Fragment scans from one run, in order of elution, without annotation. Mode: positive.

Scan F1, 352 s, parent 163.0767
s, over 20%: 105.032
m, 5 to 20%: 106.032,88.003,73.061,134.099,117.073

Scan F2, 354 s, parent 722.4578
s, over 20%: 184.073,381.110,365.134,382.116,251.144,95.081
m, 5 to 20%: 125.099,163.112,719.450,720.441,243.176,369.263,379.279,375.159,313.221,354.189,315.117,439.215,191.060,340.706,719.406,125.064

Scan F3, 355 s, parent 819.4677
s, over 20%: 819.478,365.140,816.501,313.275,563.227,815.494
m, 5 to 20%: 659.352,817.476,277.178,658.412,817.411,479.299,211.098,364.190,481.242,733.425,401.176,481.307,523.281,415.213,337.692,477.278

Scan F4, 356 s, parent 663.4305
s, over 20%: 365.136,663.425,366.140
m, 5 to 20%: 313.272,245.142,661.442,661.421,227.125,319.217,317.209,125.096,211.130,483.361,493.335,320.249,228.127,448.262,237.146,184.071,502.310
w, up to 5%: 321.156,323.152

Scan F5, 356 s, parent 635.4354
s, over 20%: 365.134
m, 5 to 20%: 366.138,149.094,633.423,367.142,243.100,264.178,184.073,175.109,313.187,215.142,434.298,141.074,241.109,308.195,633.346,253.193,286.955,295.185,265.147,306.147,200.186

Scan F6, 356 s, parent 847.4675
s, over 20%: 847.467,591.222
m, 5 to 20%: 685.408,659.362,347.095,429.170,592.237,660.357,686.416,405.130,497.306,365.137
w, up to 5%: 267.118,365.106,430.178,171.100,432.733,687.402,498.312,172.102,594.239,107.083

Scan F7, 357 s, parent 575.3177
s, over 20%: 575.318,267.157,573.396
m, 5 to 20%: 573.311,331.188,435.202,277.151,291.203,349.155,261.117,365.142,321.171,402.243,543.154,210.143,373.208,476.964,307.200,503.335,237.112,163.110,264.708

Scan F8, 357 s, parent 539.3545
s, over 20%: 539.358,537.319,537.333,277.220,537.382,267.127,536.311
m, 5 to 20%: 501.355,119.090,163.151,261.106,231.097,173.096,111.042,190.091,205.186,97.100,195.179,233.133,423.280,283.209,146.814

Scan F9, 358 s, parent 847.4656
s, over 20%: 847.468,591.222,429.167
m, 5 to 20%: 685.414,405.136,497.314,430.173,347.097,659.356,592.233,686.425,845.539,171.105
w, up to 5%: 245.148,97.032,313.280,348.096,185.042,593.212,508.324,845.475,365.121

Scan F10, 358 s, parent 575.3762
s, over 20%: 573.353,573.395,387.205,573.295,365.141,145.096,365.228,181.124,132.856,249.144,393.217,117.068,353.194,541.366,310.366,157.104,177.093,261.103,297.259,101.064,563.183,125.111

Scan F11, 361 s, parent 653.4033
s, over 20%: 184.074,653.401,651.416,125.001
m, 5 to 20%: 269.159,465.300,107.085,169.099,650.433,157.102,301.144,111.080,408.299,151.114,315.194,373.250,106.984,187.147,611.015,172.085,259.167,165.066

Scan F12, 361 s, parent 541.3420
s, over 20%: 541.343,261.109,539.349,301.143
m, 5 to 20%: 267.155,262.110,538.352,154.098,505.342,155.105,387.218,265.145,135.116,538.429,213.109,369.233,296.235,249.218,145.096,262.147,133.085,344.382

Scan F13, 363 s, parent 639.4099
s, over 20%: 184.073,639.408,365.135
m, 5 to 20%: 553.295,124.998,637.389,366.142,185.078,554.310,637.356
w, up to 5%: 375.199,211.105,377.190,163.109,127.034,361.231

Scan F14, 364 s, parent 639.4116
s, over 20%: 184.073,639.409
m, 5 to 20%: 365.132,637.404,185.086,333.168,131.088,127.037,157.097,341.212,303.140,358.166,636.421,175.072,520.321,223.149,248.156
w, up to 5%: 334.193,98.992,423.121,137.062,393.245

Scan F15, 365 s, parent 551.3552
s, over 20%: 551.354
m, 5 to 20%: 465.242,549.379,199.098,171.103,363.257,549.345
w, up to 5%: 171.062,479.254,287.144,531.346,125.100,271.157,549.367,127.040,91.055,95.085,291.850,466.244,225.108,289.163,155.066

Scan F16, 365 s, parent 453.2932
s, over 20%: 453.293
m, 5 to 20%: 451.301,167.100,109.102,171.100
w, up to 5%: 95.052,275.159,123.908,144.077,235.147,435.256,209.124,451.209,294.226,151.080,159.115,187.071,239.033,161.096,163.148,109.065,227.050

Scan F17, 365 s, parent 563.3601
s, over 20%: 563.359
m, 5 to 20%: 561.341,133.087
w, up to 5%: 267.120,291.159,317.210,320.658,403.249,421.254,191.103,547.359,123.043,545.394,525.334,365.138,515.327,208.919,152.059,561.494,167.114,265.131,529.322

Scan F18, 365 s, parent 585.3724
s, over 20%: 585.374
m, 5 to 20%: 583.355,583.445,319.227,135.077,152.076,303.164
w, up to 5%: 272.205,213.151,415.235,289.146,201.172,129.054,233.121,413.281,227.131,269.074,417.224,541.852,177.131,420.295,451.327

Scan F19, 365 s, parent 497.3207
s, over 20%: 497.321
w, up to 5%: 495.257,495.344,479.375,99.083,449.327,474.496,140.110,129.054,229.956,473.107,154.135,319.242,418.349,482.380,116.057,184.107,254.832,299.247,164.921,251.090,267.944

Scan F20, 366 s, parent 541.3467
s, over 20%: 541.347
m, 5 to 20%: 539.357
w, up to 5%: 401.231,467.318,171.095,487.297,245.145,307.192,509.336,538.357,199.765,196.067,333.198,188.144,195.152,251.116,523.324,135.118,279.164,387.220,403.249,481.435

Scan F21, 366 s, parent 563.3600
s, over 20%: 563.360
m, 5 to 20%: 561.341
w, up to 5%: 111.082,265.136,419.239,267.156,288.723,554.057,147.128,209.089,417.260,97.100,262.191,547.355,559.349,96.100,558.835,133.094,119.089,309.204,396.664,417.214

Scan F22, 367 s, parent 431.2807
s, over 20%: 431.280,311.292
m, 5 to 20%: 429.306,105.067,393.340,275.166,429.262,371.166,317.209,281.241,161.136,185.018,327.995,245.062,428.265,229.190,277.161,425.247
w, up to 5%: 169.020,210.103,369.996,426.235

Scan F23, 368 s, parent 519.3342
s, over 20%: 519.333
m, 5 to 20%: 517.380,517.320
w, up to 5%: 171.103,227.131,147.118,481.346,459.304,516.337,516.368,184.069,503.329,177.114,172.101,245.145,461.282,312.272,311.258,516.295,319.139,499.360,189.130

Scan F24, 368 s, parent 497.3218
s, over 20%: 497.321
w, up to 5%: 495.317,327.214,125.099,494.307,178.119,209.118,177.112,111.042,137.090,138.135,161.135,275.192,351.205,439.769,175.088,325.677,341.212,397.912,461.783,484.471,145.101

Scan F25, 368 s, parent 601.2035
s, over 20%: 601.205,233.079,381.093
m, 5 to 20%: 382.098,234.086,105.036,261.118,479.166,365.140,599.353,176.144,395.184,557.331
w, up to 5%: 233.139,599.295,597.399,259.145,320.227,436.905,111.086,421.144,387.765

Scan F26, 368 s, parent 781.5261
s, over 20%: 781.525
m, 5 to 20%: 779.437,779.502,778.502,184.070,232.132,239.245,283.016,475.235,611.379,367.236,211.091,140.119,767.461,627.384,188.095,224.113,427.714,716.579,395.172,417.222,165.093

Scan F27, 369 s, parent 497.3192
s, over 20%: 497.318
w, up to 5%: 494.315,183.148,453.247,495.317,184.077,337.297,495.792,137.090,175.077,199.121,152.127,274.022,180.141,102.066,124.081,407.263,177.111,287.285,256.099,199.144,261.111

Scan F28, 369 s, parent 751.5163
s, over 20%: 751.518
w, up to 5%: 749.439,749.483,184.074,373.669,473.286,481.303,227.211,441.232,463.382,439.280,565.360,495.356,747.430,561.318,97.104,150.977,454.284,147.086,147.120,253.155,392.173

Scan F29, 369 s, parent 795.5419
s, over 20%: 795.543
m, 5 to 20%: 184.067
w, up to 5%: 793.462,793.509,171.117,181.100,638.437,95.087,791.524,792.466,286.982,793.425,229.167,123.062,593.090,138.055,380.170,535.382,145.102,296.231,297.180,209.003

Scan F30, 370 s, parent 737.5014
s, over 20%: 737.501
m, 5 to 20%: 735.434,493.323,157.103,119.084,337.233,205.043,171.097,734.408,231.207,667.391,517.290,549.309,194.125,215.071,447.254,231.115,439.222,321.188,297.142,97.106,237.740

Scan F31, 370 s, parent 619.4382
s, over 20%: 619.437
m, 5 to 20%: 617.413
w, up to 5%: 617.375,604.392,321.234,585.374,184.086,109.104,431.255,605.409,121.106,223.150,335.159,255.082,331.199,189.110,397.190,235.144,386.726,586.339,129.066,111.082

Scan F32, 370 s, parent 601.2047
s, over 20%: 601.206,233.077,381.096
m, 5 to 20%: 479.165,480.171,382.095,481.178,599.378,105.031
w, up to 5%: 421.128,234.082,171.039,479.294,157.025,207.101,409.126,198.869,422.131,237.066,277.217,123.049,52.031

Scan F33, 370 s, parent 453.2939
s, over 20%: 453.293
w, up to 5%: 451.250,451.299,450.288,102.066,180.838,367.236,144.075,379.221,213.171,161.117,267.075,207.110,280.238,221.135,249.213,419.211,159.112,297.177,265.136,263.158,307.197

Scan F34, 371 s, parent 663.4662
s, over 20%: 663.465
m, 5 to 20%: 184.074
w, up to 5%: 365.133,661.427,165.094,661.366,171.103,185.076,493.326,207.144,547.355,209.095,371.163,416.996,201.111,325.181,161.097,260.221,321.211,125.000,169.099,397.226

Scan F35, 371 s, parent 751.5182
s, over 20%: 751.516
w, up to 5%: 749.430,566.378,748.440,184.081,493.255,663.465,437.205,565.367,311.153,257.170,171.101,639.388,747.480,305.203,461.260,560.355,335.270,213.113,357.237,413.293,141.094

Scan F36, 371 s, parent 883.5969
s, over 20%: 883.596
w, up to 5%: 227.125,537.339,881.539,881.560,695.435,881.578,275.203,245.136,567.312,679.414,455.230,477.297,424.246,866.512,56.061,881.469,501.784,115.100,655.339,879.577,105.075

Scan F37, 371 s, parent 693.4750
s, over 20%: 693.473,184.072
m, 5 to 20%: 691.420,185.080,131.086,98.986,506.308,127.110,179.110,393.231,199.152,152.125,207.093,143.053,203.123,690.442,579.348,508.308,126.004,173.129,237.118,179.136

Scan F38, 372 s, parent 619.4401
s, over 20%: 619.438
w, up to 5%: 617.404,617.349,109.102,319.236,277.138,616.425,130.997,285.150,389.271,530.242,331.110,225.169,463.298,575.881,251.185,473.308,223.146,287.190,548.859,162.139,188.152

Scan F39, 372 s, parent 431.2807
s, over 20%: 431.281
m, 5 to 20%: 429.310
w, up to 5%: 271.140,311.298,179.128,216.076,365.137,199.116,406.702,249.128,151.109,177.126,111.082,145.098,164.112,297.204,345.209,158.967,267.152,312.264,318.234,127.082

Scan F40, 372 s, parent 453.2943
s, over 20%: 453.295
w, up to 5%: 307.267,451.300,185.031,121.102,444.338,162.098,262.729,281.211,297.287,351.186,449.328,107.089,137.134,204.108,285.220,358.219,401.235,302.192,367.327,305.171,429.305

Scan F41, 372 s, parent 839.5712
s, over 20%: 839.570
w, up to 5%: 837.549,837.505,475.289,249.150,836.482,354.125,277.022,772.021,794.268,668.416,319.228,141.128,497.297,306.194,624.831,353.203,82.946,168.103,314.270,545.357,776.420

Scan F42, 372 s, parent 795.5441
s, over 20%: 795.544
w, up to 5%: 793.484,184.079,529.272,367.236,792.489,607.345,492.306,211.136,709.575,778.904,149.138,407.190,792.662,76.091,107.089,385.192,791.222,317.180,535.346,279.164,292.159

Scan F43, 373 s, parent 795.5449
s, over 20%: 795.544
w, up to 5%: 793.427,125.104,439.235,519.835,107.087,184.072,550.327,173.140,97.071,121.106,433.300,472.294,792.480,793.068,553.799,793.484,56.085,149.123,314.228,119.077,205.120

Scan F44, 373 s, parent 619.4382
s, over 20%: 619.438
w, up to 5%: 617.409,349.203,447.302,227.124,606.330,412.230,579.322,519.261,301.141,616.418,153.051,356.948,403.152,581.350,145.100,215.173,435.273,261.120,409.188,125.097,279.147

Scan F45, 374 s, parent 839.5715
s, over 20%: 839.570
w, up to 5%: 105.071,171.104,541.312,837.518,837.462,292.197,321.028,565.338,195.101,836.494,263.167,475.292,248.720,313.171,594.302,257.058,436.231,504.254,577.312,163.151,298.254

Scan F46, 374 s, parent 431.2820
s, over 20%: 431.279
m, 5 to 20%: 429.315,412.367,411.362,313.280,151.106,282.192,305.770,137.095,371.152,265.181,345.756
w, up to 5%: 349.095,321.139,329.282,363.208,121.097,204.116,284.686,315.201,247.167,255.194

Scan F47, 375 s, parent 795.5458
s, over 20%: 795.544
w, up to 5%: 793.495,184.073,111.080,423.215,151.121,419.700,513.299,120.967,131.084,142.089,419.159,791.525,169.050,196.103,182.092,398.956,303.244,193.088,217.135,792.590,261.187

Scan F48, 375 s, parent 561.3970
s, over 20%: 561.397
m, 5 to 20%: 193.120,387.220,559.353,174.097,429.299,162.045,240.128,445.273,139.116,171.036,188.146,191.114,321.228,363.329,136.061,137.064,246.162,261.149,233.072,355.740,375.258

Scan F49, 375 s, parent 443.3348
s, over 20%: 443.337
m, 5 to 20%: 441.322,273.111,287.188,135.118,147.122,165.023,165.153,198.074
w, up to 5%: 253.184,98.017,163.076,199.065,395.310,183.035,283.199,302.147,421.266,186.090,213.151,329.210,95.042

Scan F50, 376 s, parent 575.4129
s, over 20%: 575.413
w, up to 5%: 105.067,573.389,572.369,444.024,573.316,209.043,123.058,144.063,166.192,257.196,463.238,159.117,191.117,109.067,296.047,363.235,535.411,542.357,315.142,358.325,418.248

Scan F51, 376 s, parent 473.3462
s, over 20%: 473.345
w, up to 5%: 471.338,371.206,173.128,107.084,190.129,97.067,194.112,212.163,249.157,446.210,55.936,76.896,124.997,157.164,200.085,152.069,191.175,353.049,426.326,96.094,109.102

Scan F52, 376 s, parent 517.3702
s, over 20%: 517.368,515.365
m, 5 to 20%: 191.102,158.116,175.227,317.214,201.181,161.137,248.012,345.220,133.103,324.189,339.759,151.112,165.089,171.132,125.057,263.142,329.091,277.181,105.071,135.123

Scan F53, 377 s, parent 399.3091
s, over 20%: 399.309
m, 5 to 20%: 397.297,162.149,153.029,93.070,322.780,341.301,383.442,131.090,157.092,185.174,209.049,222.142,277.188,147.115,264.172,128.055,177.130,217.124,265.262,286.902,145.055

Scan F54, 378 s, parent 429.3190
s, over 20%: 429.319
w, up to 5%: 358.054,117.099,152.061,97.065,173.102,186.134,274.335,118.928,333.169,215.177,147.113,262.787,424.763,111.011,263.142,153.802,171.064,265.142,337.166,108.976,121.106

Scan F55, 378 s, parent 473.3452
s, over 20%: 473.344
m, 5 to 20%: 147.115,471.258,179.079,106.945,96.055,93.067,284.918,155.082,240.178,153.130,225.133,253.171,296.184,149.145,176.102,111.076,141.067,177.120,340.236,391.339,137.099

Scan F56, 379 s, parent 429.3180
s, over 20%: 429.316
m, 5 to 20%: 274.160,183.035,142.060,283.075,119.089,139.010,189.975,383.355,126.013,175.116,218.156,215.112,91.055,385.156,159.077,154.076,349.229,101.044,213.163,210.088,269.107

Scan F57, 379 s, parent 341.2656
s, over 20%: 341.266
m, 5 to 20%: 105.032,163.075,250.121,311.098,257.186,209.138,98.974,117.068,239.162,194.075,245.946,133.099,175.145,52.082,237.164,277.098
w, up to 5%: 62.013,100.899,180.045

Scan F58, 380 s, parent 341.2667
s, over 20%: 341.265,105.033
m, 5 to 20%: 312.162,171.158,160.119,175.149,206.086,147.117,217.077,271.211,133.064,204.141,280.257,163.029,172.075,240.230,233.078,148.917,260.195,269.191,229.766,164.153

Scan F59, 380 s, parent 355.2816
s, over 20%: 355.284
m, 5 to 20%: 209.092,147.987,55.949,171.082,143.089,125.057,154.941,259.766,287.295,107.049,152.046,154.083,352.230,181.194,159.122,183.115,195.032,243.104,99.103,193.121,137.018

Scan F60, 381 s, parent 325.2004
s, over 20%: 325.199
m, 5 to 20%: 168.100,142.054,95.081,145.113,237.219,174.139,269.132,133.042,271.146,323.198,321.157,268.198,294.086,323.173,167.062,207.096,195.060,263.277,290.205,153.066
w, up to 5%: 142.113

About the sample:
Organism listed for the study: Homo sapiens
Instrument: maXis
Preparation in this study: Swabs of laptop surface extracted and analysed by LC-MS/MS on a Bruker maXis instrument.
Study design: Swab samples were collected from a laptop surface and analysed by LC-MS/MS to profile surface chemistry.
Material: laptop surface swab
Setting: laptop surface
Title: laptop v3
